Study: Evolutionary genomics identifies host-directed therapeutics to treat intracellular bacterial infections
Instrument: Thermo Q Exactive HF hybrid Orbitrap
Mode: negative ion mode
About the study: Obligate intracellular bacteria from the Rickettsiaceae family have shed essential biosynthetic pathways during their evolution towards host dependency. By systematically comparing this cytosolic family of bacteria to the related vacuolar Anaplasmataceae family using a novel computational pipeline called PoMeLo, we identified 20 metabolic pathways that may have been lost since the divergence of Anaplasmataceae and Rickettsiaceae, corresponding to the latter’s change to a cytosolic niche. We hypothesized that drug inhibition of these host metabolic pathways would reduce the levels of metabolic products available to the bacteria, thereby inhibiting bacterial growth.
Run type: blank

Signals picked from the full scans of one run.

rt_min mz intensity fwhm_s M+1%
6.85 236.953 1.2e5 8 -
6.85 255.045 1.1e5 3 -
6.85 308.024 9.3e4 4 -
6.85 219.950 6.5e4 5 -
6.85 186.934 5.1e4 5 -
6.85 157.931 4.8e4 3 -
6.86 114.934 4.0e5 22 -
6.86 328.810 2.9e5 9 23
6.86 172.122 2.7e5 4 -
6.86 90.987 2.3e5 5 -
6.86 232.931 2.1e5 3 19
6.86 190.861 1.6e5 10 -
6.86 272.820 1.6e5 12 28
6.86 212.911 9.7e4 7 -
6.86 300.815 6.1e4 9 -
6.86 402.014 6.0e4 3 -
6.86 192.858 5.6e4 14 -
6.86 404.014 5.4e4 3 -
6.86 83.931 5.4e4 8 -
6.86 164.035 5.0e4 5 -
6.86 138.020 4.9e4 12 -
6.86 359.055 4.9e4 3 -
6.86 129.936 3.4e5 20 -
6.86 108.902 9.9e4 4 -
6.86 202.929 9.5e4 6 -
6.86 272.047 6.6e4 3 -
6.86 119.924 6.3e4 8 -
6.86 217.880 5.5e4 9 -
6.86 171.947 5.2e4 6 -
6.86 196.903 4.8e4 6 -
6.87 256.083 5.8e4 2 -
6.87 268.088 5.2e4 4 -
6.88 115.927 5.8e4 6 -
6.89 100.953 2.1e5 3 -
6.89 370.815 7.4e4 4 -
6.89 368.813 7.3e4 4 -
6.89 130.958 1.8e5 5 -
6.89 380.844 1.4e5 3 -
6.89 442.813 9.6e4 4 -
6.90 296.882 2.9e5 3 -
